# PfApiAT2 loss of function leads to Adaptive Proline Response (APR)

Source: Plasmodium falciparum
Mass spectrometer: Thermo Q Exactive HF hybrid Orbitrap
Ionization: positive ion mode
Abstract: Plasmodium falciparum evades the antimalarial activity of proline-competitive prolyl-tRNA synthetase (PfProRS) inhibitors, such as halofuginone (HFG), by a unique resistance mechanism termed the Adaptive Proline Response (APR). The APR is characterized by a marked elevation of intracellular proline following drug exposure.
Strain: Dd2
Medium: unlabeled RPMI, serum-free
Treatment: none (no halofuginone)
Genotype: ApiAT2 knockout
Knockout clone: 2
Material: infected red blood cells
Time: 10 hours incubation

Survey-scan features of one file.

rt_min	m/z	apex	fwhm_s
4.44	107.070	3.5e5	10
4.44	80.948	5.0e5	35
4.46	187.218	7.3e5	7
4.46	550.628	2.9e5	14
4.47	285.082	2.6e5	13
4.48	186.213	1.6e6	9
4.48	131.162	9.9e5	15
4.49	186.233	6.9e5	11
4.50	214.079	3.6e5	10
4.50	186.215	1.8e6	3
4.50	334.277	2.8e5	6
4.51	74.096	2.2e6	1
4.52	187.218	8.2e5	3
4.53	141.000	2.2e6	180
4.54	74.096	2.0e6	2
4.54	186.228	1.3e6	3
4.54	187.218	8.3e5	1
4.55	186.213	2.0e6	10
4.56	74.096	2.0e6	1
4.56	186.191	2.8e5	3
4.57	216.085	2.5e6	179
4.57	187.218	9.3e5	4
4.57	186.215	1.8e6	3
4.57	284.346	2.6e5	5
4.57	190.071	9.0e5	10
4.60	625.517	3.0e5	5
4.60	186.239	2.8e5	6
4.60	74.096	2.2e6	2
4.61	139.050	8.8e5	7
4.61	286.273	3.4e5	10
4.61	130.050	1.2e6	12
4.62	220.081	1.1e6	10
4.62	83.576	6.7e5	13
4.62	186.213	2.2e6	6
4.62	597.487	3.3e5	4
4.64	74.096	2.3e6	3
4.64	298.346	2.9e5	6
4.64	601.519	1.6e6	4
4.64	599.503	1.1e6	4
4.64	186.233	9.8e5	5
4.64	362.341	6.0e5	6
4.64	332.330	4.4e5	7
4.64	172.060	3.9e5	9
4.64	575.502	3.6e5	6
4.65	313.273	4.3e5	7
4.65	602.522	7.1e5	3
4.66	182.081	3.1e5	6
4.66	77.038	2.7e5	9
4.66	334.293	1.7e6	14
4.66	603.534	1.2e6	4
4.66	83.576	8.7e5	2
4.66	114.092	3.3e5	85
4.67	214.079	3.1e5	6
4.68	216.096	3.7e5	2
4.68	242.284	3.4e5	4
4.68	160.023	4.3e5	25
4.69	118.065	1.3e6	49
4.69	270.315	4.9e5	5
4.69	407.412	2.3e6	10
4.69	83.576	1.1e6	2
4.69	671.176	4.8e5	3
4.69	304.299	3.4e5	5
4.69	83.827	3.1e5	9
4.70	338.341	1.2e6	2
4.70	104.107	3.9e5	3
4.72	350.305	7.0e5	9
4.72	368.424	5.1e5	5
4.72	760.582	4.4e5	5
4.72	74.096	2.7e6	5
4.72	330.300	7.7e5	11
4.72	185.934	4.5e5	11
4.72	200.237	3.6e5	6
4.73	187.218	1.4e6	9
4.73	86.096	6.9e5	11
4.73	349.292	3.8e5	6
4.73	177.050	2.2e6	1
4.73	186.512	4.0e5	12
4.74	128.143	4.5e5	8
4.74	215.088	2.9e5	23
4.74	142.159	3.1e5	6
4.76	338.341	1.6e6	2
4.76	348.289	1.5e6	11
4.76	88.039	1.1e6	2
4.76	339.288	7.5e5	2
4.76	638.571	4.1e5	1
4.76	369.351	3.3e5	2
4.76	577.518	3.3e5	2
4.76	612.554	2.9e5	2
4.77	131.162	3.2e6	5
4.77	116.034	2.0e6	2
4.77	244.263	8.6e5	5
4.77	377.145	6.3e5	6
4.77	217.107	2.7e5	16
4.78	102.128	1.5e6	4
4.78	124.087	1.5e6	3
4.78	230.247	4.6e5	9
4.78	262.180	2.7e5	5
4.78	316.320	3.0e6	6
4.79	200.201	8.7e5	8
4.79	146.980	6.8e5	8
4.79	71.081	3.4e5	6
4.79	144.174	2.7e5	7
4.80	88.039	2.8e6	4
4.80	131.045	9.9e5	6
4.80	74.024	8.4e5	3
4.81	116.034	2.7e6	5
4.81	274.274	2.7e5	6
4.81	144.982	1.3e6	30
4.81	218.211	4.5e5	6
4.82	338.341	1.2e6	1
4.82	339.289	4.1e5	1
4.82	313.273	3.2e5	1
4.82	760.582	2.8e5	1
4.82	638.571	2.7e5	1
4.82	367.237	3.3e5	3
4.82	228.268	1.0e6	9
4.82	135.048	1.0e6	6
4.82	199.032	8.5e5	6
4.82	74.024	7.3e5	2
4.83	88.039	2.2e6	2
4.83	299.313	3.1e5	9
4.83	239.149	8.4e5	10
4.85	151.058	5.7e5	6
4.85	83.060	4.1e5	9
4.85	214.100	3.3e5	11
4.86	138.043	1.2e6	1
4.86	298.310	1.3e6	8
4.87	261.130	2.9e5	9
4.87	109.084	5.1e5	13
4.88	124.087	1.6e6	5
4.88	104.107	4.4e5	3
4.88	214.079	3.5e5	16
4.88	198.097	3.0e5	7
4.88	214.081	2.9e5	3
4.89	230.140	2.2e6	10
4.89	158.096	1.1e6	3
4.89	338.050	9.9e5	3
4.89	340.047	8.6e5	1
4.89	444.056	5.4e5	1
4.89	336.052	4.4e5	4
4.89	448.050	4.0e5	3
4.89	147.076	3.5e5	11
4.89	342.044	3.3e5	3
4.89	144.138	2.9e5	9
4.89	713.065	2.8e5	3
4.89	715.062	2.8e5	3
4.89	179.040	2.7e5	3
4.89	119.035	1.2e6	2
4.89	122.097	1.2e6	5
4.89	110.035	8.8e5	4
4.89	300.326	3.3e5	7
4.90	137.050	1.6e6	5
4.90	146.154	7.2e5	8
4.90	83.060	5.5e5	5
4.90	139.052	4.8e5	4
4.90	89.060	2.7e5	15
4.90	102.128	2.5e6	2
4.90	159.027	1.8e6	3
4.91	124.087	1.5e6	3
4.91	139.046	3.1e5	4
4.92	175.071	1.1e6	6
4.92	313.273	4.7e5	4
4.92	196.094	4.7e5	3
4.92	273.084	4.2e5	3
4.93	339.289	2.2e6	4
4.93	165.113	8.9e5	6
4.93	282.279	3.7e5	2
4.93	189.087	3.0e5	5
4.93	214.085	6.2e5	4
4.94	337.273	8.6e5	3
4.94	655.507	5.9e5	3
4.94	173.021	3.4e5	1
4.94	766.557	3.2e6	4
4.94	775.546	3.0e6	4
4.94	790.558	2.9e6	4
4.94	597.487	2.7e6	4
4.94	788.542	1.7e6	4
4.94	797.530	1.4e6	3
4.94	652.537	1.0e6	3
4.94	624.505	1.0e6	3
4.94	795.515	8.4e5	3
4.94	765.546	8.0e5	4
4.94	769.499	6.9e5	3
4.94	564.506	6.6e5	4
4.94	762.526	5.8e5	3
4.94	587.503	5.6e5	4
4.94	799.545	4.9e5	4
4.94	493.292	4.1e5	4
4.94	745.500	3.9e5	4
4.94	629.490	3.8e5	3
4.94	768.564	3.6e5	4
4.94	617.549	3.2e5	4
4.94	793.498	3.1e5	3
4.94	613.517	3.1e5	4
4.95	549.488	2.2e6	4
4.95	435.359	7.6e5	3
4.95	463.391	4.9e5	3
4.95	786.527	4.8e5	4
4.95	649.518	4.8e5	3
4.95	475.281	4.6e5	3
